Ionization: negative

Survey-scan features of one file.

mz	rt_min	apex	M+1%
134.988	0.06	1.8e1	-
250.849	0.08	3.0e0	-
173.869	0.08	1.1e1	-
136.903	0.08	2.0e0	-
165.913	0.09	7.1e0	-
215.864	0.10	2.0e0	-
174.877	0.12	8.5e0	-
178.973	0.13	9.9e0	-
162.894	0.13	6.1e0	-
178.845	0.13	5.2e0	-
115.922	0.16	4.1e0	-
429.800	0.16	3.0e0	-
359.799	0.18	4.1e0	-
401.814	0.18	3.0e0	-
112.982	0.18	3.0e0	-
183.016	0.19	2.5e1	-
190.926	0.19	1.7e1	-
118.990	0.19	1.4e1	-
134.871	0.19	4.1e0	-
162.890	0.20	1.0e1	-
178.984	0.20	9.8e0	-
206.972	0.21	2.1e1	-
229.020	0.21	4.1e0	-
101.943	0.21	3.0e0	-
103.922	0.22	1.1e1	-
423.768	0.22	3.0e0	-
134.990	0.23	1.3e1	-
128.932	0.23	4.1e0	-
265.852	0.26	3.0e0	-
136.856	0.27	2.0e0	-
160.895	0.28	7.1e0	-
210.949	0.28	5.1e0	-
132.872	0.29	7.1e0	-
128.927	0.30	4.1e0	-
150.915	0.30	7.1e0	-
146.941	0.31	1.4e1	-
180.903	0.31	7.1e0	-
161.922	0.31	3.0e0	-
190.868	0.32	3.0e0	-
134.877	0.33	6.1e0	-
162.979	0.34	1.3e1	-
336.859	0.34	3.0e0	-
146.937	0.35	1.8e1	-
145.933	0.35	9.1e0	-
159.898	0.35	6.1e0	-
183.012	0.36	1.2e1	-
134.986	0.36	9.1e0	-
152.903	0.36	6.1e0	-
118.995	0.38	1.3e1	-
190.927	0.38	1.2e1	-
117.940	0.39	3.0e0	-
206.975	0.41	2.3e1	-
352.860	0.41	5.1e0	-
162.984	0.41	2.0e1	-
615.703	0.41	2.0e0	-
178.977	0.44	1.2e1	-
100.951	0.44	3.0e0	-
262.863	0.45	1.0e1	-
100.935	0.45	5.1e0	-
101.945	0.46	5.1e0	-
307.855	0.47	5.1e0	-
183.018	0.47	1.9e1	-
134.987	0.47	1.2e1	-
118.989	0.48	9.7e0	-
117.925	0.49	6.1e0	-
116.927	0.52	1.5e1	-
178.975	0.52	9.1e0	-
103.917	0.53	1.2e1	-
352.857	0.53	7.1e0	-
115.922	0.55	4.1e0	-
190.928	0.56	2.0e1	-
117.927	0.56	5.1e0	-
128.929	0.57	6.1e0	-
173.875	0.57	1.5e1	-
118.993	0.57	1.2e1	-
145.936	0.58	6.1e0	-
263.871	0.60	9.1e0	-
146.888	0.60	4.5e0	-
278.849	0.63	3.0e0	-
146.940	0.64	1.6e1	-
116.926	0.65	1.5e1	-
183.016	0.65	1.3e1	-
178.978	0.66	1.2e1	-
190.924	0.66	1.0e1	-
206.971	0.67	2.6e1	-
557.857	0.71	1.2e1	-
102.985	0.72	3.6e1	-
974.811	0.72	2.7e1	-
1088.798	0.72	1.7e1	-
536.872	0.72	1.7e1	-
198.959	0.72	1.7e1	-
131.983	0.72	1.1e1	-
774.800	0.72	1.0e1	-
874.809	0.73	3.6e1	-
228.971	0.73	2.8e1	-
650.852	0.73	1.9e1	-
1544.336	0.79	3.9e1	-
1356.467	0.80	3.7e1	-
357.103	0.89	1.8e1	-
352.099	0.90	3.0e1	-
117.020	0.90	2.6e1	-
605.004	0.90	2.2e1	-
360.720	0.92	3.5e1	-
429.989	0.94	2.9e1	-
463.040	0.95	3.2e1	-
211.903	0.95	2.2e1	-
761.060	0.96	3.7e1	-
128.038	0.96	2.8e1	-
662.098	0.96	3.9e1	-
195.038	0.97	3.7e1	-
748.887	1.00	2.6e1	-
107.993	1.00	1.6e1	-
322.860	1.01	2.3e1	-
686.959	1.01	1.1e1	-
605.009	1.01	1.5e1	-
714.946	1.01	1.1e1	-
576.018	1.01	9.9e0	-
116.930	1.01	9.9e0	-
738.933	1.02	3.0e1	30
384.790	1.02	1.7e1	-
504.748	1.02	1.6e1	-
753.908	1.02	1.1e1	-
424.021	1.03	2.5e1	-
716.928	1.03	2.1e1	-
346.846	1.03	1.3e1	-
568.042	1.04	1.6e1	-
306.072	1.05	1.6e1	-
111.008	1.05	1.2e1	-
617.960	1.06	3.1e1	-
134.868	1.06	5.1e0	-
224.879	1.07	1.7e1	-
183.017	1.07	1.2e1	-
275.022	1.07	5.7e0	-
620.007	1.07	2.4e1	-
322.856	1.08	2.0e1	-
394.947	1.08	1.0e1	-
145.018	1.09	1.1e1	-
168.883	1.09	9.1e0	-
505.160	1.09	7.1e0	-
690.084	1.09	6.2e0	-
423.024	1.10	1.9e1	-
254.950	1.10	9.1e0	-
113.024	1.10	4.1e0	-
417.944	1.11	9.1e0	-
620.996	1.11	6.1e0	-
359.948	1.12	2.1e1	-
116.010	1.12	1.1e1	-
112.987	1.12	1.6e1	-
325.914	1.12	1.3e1	-
239.912	1.12	1.2e1	-
137.011	1.13	3.5e1	-
210.908	1.14	5.1e0	-
323.034	1.15	2.9e1	-
342.120	1.17	1.0e1	-
399.943	1.17	9.1e0	-
189.003	1.18	1.1e1	-
129.016	1.18	8.4e0	-
230.858	1.18	6.1e0	-
362.965	1.18	4.1e0	-
132.865	1.20	1.2e1	-
117.933	1.20	5.1e0	-
417.960	1.21	1.6e1	-
116.932	1.21	1.5e1	-
146.048	1.21	1.0e1	-
101.030	1.21	5.1e0	-
230.848	1.23	1.1e1	-
102.954	1.24	7.4e0	-
162.891	1.25	8.1e0	-
210.905	1.25	3.0e0	-
781.223	1.27	3.0e1	-
134.861	1.27	7.1e0	-
116.072	1.28	7.1e0	-
358.027	1.29	3.2e1	-
163.061	1.29	2.5e1	-
295.895	1.29	1.3e1	-
606.033	1.29	9.1e0	-
145.012	1.29	9.1e0	-
371.958	1.29	4.3e0	-
231.106	1.30	5.1e0	-
129.019	1.32	5.2e0	-
156.902	1.33	5.1e0	-
567.042	1.34	9.1e0	-
456.953	1.34	1.6e1	-
458.956	1.34	8.1e0	-
328.054	1.35	1.7e1	-
651.123	1.36	2.6e1	-
354.064	1.36	2.1e1	-
160.005	1.36	1.8e1	-
668.077	1.37	1.9e1	-
133.016	1.38	6.1e0	-
611.147	1.39	6.1e0	-
127.049	1.40	7.8e0	-
345.040	1.40	3.0e1	-
620.015	1.40	1.6e1	-
802.994	1.40	1.4e1	-
787.053	1.40	9.1e0	-
145.063	1.40	7.1e0	-
376.015	1.41	1.5e1	-
183.021	1.41	1.2e1	-
671.074	1.41	8.1e0	-
404.046	1.42	3.8e1	-
635.136	1.42	1.5e1	-
102.947	1.42	7.3e0	-
315.000	1.43	2.6e1	-
146.048	1.43	1.2e1	-
289.073	1.43	1.0e1	-
441.999	1.44	2.2e1	-
427.993	1.44	1.8e1	-
495.924	1.44	1.6e1	-
325.978	1.44	1.0e1	-
392.000	1.44	9.1e0	-
765.036	1.45	2.5e1	-
664.068	1.45	1.6e1	-
461.960	1.45	8.1e0	-
342.114	1.45	6.1e0	-
230.956	1.45	2.8e1	-
177.034	1.45	2.3e1	-
698.068	1.45	1.7e1	-
716.040	1.45	1.5e1	-
355.000	1.45	1.5e1	-
578.984	1.45	7.1e0	-
458.957	1.46	3.3e1	42
354.068	1.46	2.6e1	-
356.992	1.46	2.4e1	-
969.185	1.47	1.5e1	-
792.983	1.47	1.3e1	-
709.054	1.47	7.1e0	-
638.093	1.48	3.1e1	-
493.958	1.48	2.8e1	-
687.086	1.49	3.5e1	-
763.075	1.49	2.3e1	-
1079.056	1.49	2.2e1	105
820.151	1.49	1.5e1	-
727.001	1.49	9.1e0	-
116.928	1.49	7.1e0	-
847.113	1.49	4.5e0	-
1422.164	1.50	3.9e1	-
1437.073	1.50	2.4e1	-
1128.022	1.50	1.1e1	-
1176.034	1.50	8.1e0	-
744.008	1.50	7.1e0	-
1056.126	1.51	3.5e1	-
1384.160	1.51	2.6e1	-
1436.110	1.51	2.3e1	-
481.914	1.51	7.1e0	-
869.940	1.51	2.2e1	-
241.005	1.51	1.7e1	-
145.056	1.51	1.3e1	-
1534.024	1.51	7.6e0	-
891.170	1.52	3.8e1	-
506.917	1.52	7.2e0	-
179.998	1.53	2.6e1	-
1114.052	1.53	2.6e1	-
145.052	1.53	1.9e1	-
247.836	1.53	1.1e1	-
210.903	1.53	9.1e0	-
457.953	1.54	3.8e1	-
891.186	1.54	3.4e1	-
773.970	1.54	2.1e1	-
899.090	1.55	3.5e1	-
1152.027	1.55	3.0e1	-
183.017	1.55	1.4e1	-
820.168	1.55	1.1e1	-
179.886	1.55	6.1e0	-
1381.143	1.56	2.8e1	-
811.955	1.56	8.0e0	-
290.990	1.56	3.4e1	-
116.932	1.56	1.1e1	-
851.922	1.56	6.5e0	-
870.946	1.57	3.4e1	-
227.021	1.57	3.2e1	-
602.960	1.57	3.2e1	-
527.970	1.57	2.8e1	-
493.957	1.57	2.3e1	-
458.945	1.57	1.7e1	-
111.009	1.58	3.4e1	-
1153.026	1.58	1.6e1	-
780.988	1.58	1.4e1	-
101.023	1.58	1.2e1	-
565.052	1.59	3.4e1	-
1101.082	1.59	2.0e1	-
363.033	1.59	1.2e1	-
1155.000	1.59	9.1e0	-
1139.955	1.59	8.1e0	-
606.871	1.60	2.4e1	-
765.980	1.60	2.2e1	-
511.916	1.60	1.1e1	-
266.896	1.60	1.0e1	-
1116.060	1.61	2.5e1	-
834.987	1.61	2.3e1	-
455.993	1.61	2.2e1	-
261.017	1.61	2.0e1	-
276.989	1.61	1.8e1	-
163.988	1.61	1.8e1	-
1527.020	1.61	1.6e1	-
1137.040	1.61	1.4e1	-
360.923	1.61	1.2e1	-
517.930	1.62	1.2e1	-
427.988	1.62	1.0e1	-
1160.108	1.62	9.1e0	-
764.993	1.62	7.4e0	-
774.983	1.62	3.4e1	-
152.895	1.62	3.0e1	-
602.969	1.62	2.6e1	-
475.937	1.62	1.5e1	-
184.870	1.62	1.1e1	-
196.882	1.62	7.8e0	-
762.118	1.63	2.9e1	-
606.888	1.63	2.8e1	-
1135.036	1.63	2.7e1	-
400.001	1.63	2.4e1	-
330.983	1.63	1.7e1	-
440.992	1.63	1.6e1	-
838.985	1.63	1.5e1	-
209.892	1.63	1.2e1	-
869.939	1.64	3.3e1	-
278.072	1.64	3.2e1	-
765.967	1.64	2.4e1	-
477.959	1.64	8.9e0	-
490.894	1.64	7.6e0	-
429.959	1.65	9.1e0	-
404.038	1.65	8.1e0	-
692.010	1.66	3.7e1	-
1138.988	1.66	1.6e1	-
871.921	1.66	1.1e1	-
358.316	1.67	3.8e1	-
359.231	1.67	2.4e1	-
1115.092	1.67	2.1e1	-
481.919	1.67	1.4e1	-
346.916	1.67	1.1e1	-
620.008	1.67	1.0e1	-
834.956	1.67	2.8e1	-
778.975	1.67	1.5e1	-
163.064	1.67	1.4e1	-
1491.028	1.67	1.3e1	-
1229.004	1.67	1.1e1	-
229.019	1.67	7.4e0	-
119.038	1.67	7.1e0	-
292.983	1.67	7.1e0	-
179.998	1.68	3.6e1	-
720.060	1.68	2.8e1	-
1489.048	1.68	1.3e1	-
128.930	1.68	9.1e0	-
600.015	1.68	8.6e0	-
661.058	1.69	3.4e1	-
508.912	1.69	3.4e1	-
1459.119	1.69	1.4e1	-
134.976	1.69	1.3e1	-
609.893	1.69	1.1e1	-
1490.104	1.69	1.1e1	-
1168.969	1.69	7.6e0	-
850.923	1.70	3.0e1	57
168.891	1.70	2.6e1	-
520.075	1.70	2.5e1	-
455.990	1.70	2.4e1	-
145.051	1.70	2.2e1	-
1140.026	1.70	2.0e1	-
1250.945	1.70	5.1e0	-
693.013	1.72	1.9e1	-
1137.038	1.72	1.7e1	-
250.851	1.72	1.5e1	-
1461.081	1.72	6.1e0	-
116.932	1.73	9.3e0	-
360.705	1.73	8.1e0	-
243.849	1.73	4.1e0	-
762.120	1.73	3.9e1	-
511.991	1.73	2.8e1	-
774.964	1.73	2.6e1	-
388.039	1.74	3.3e1	-
266.892	1.74	3.0e1	-
485.899	1.74	1.7e1	-
496.024	1.74	1.6e1	-
152.897	1.75	2.2e1	-
226.877	1.75	1.7e1	-
410.935	1.76	3.0e1	-
913.266	1.76	1.8e1	-
115.001	1.76	6.6e0	-
921.894	1.77	6.1e0	-
102.949	1.78	1.3e1	-
116.926	1.80	1.3e1	-
620.019	1.80	1.2e1	-
116.930	1.81	1.6e1	-
380.031	1.81	5.1e0	-
188.058	1.82	1.8e1	-
183.014	1.82	1.5e1	-
102.057	1.82	1.4e1	-
159.901	1.84	5.4e0	-
179.045	1.84	3.0e0	-
1403.433	1.86	1.8e1	-
281.129	1.86	5.1e0	-
362.018	1.87	8.5e0	-
130.050	1.87	5.1e0	-
409.059	1.88	3.0e0	-
614.158	1.89	3.5e1	-
667.060	1.89	3.2e1	-
666.067	1.89	2.4e1	-
318.087	1.89	1.7e1	-
307.081	1.89	5.1e0	-
709.125	1.89	2.6e1	-
117.020	1.89	1.9e1	-
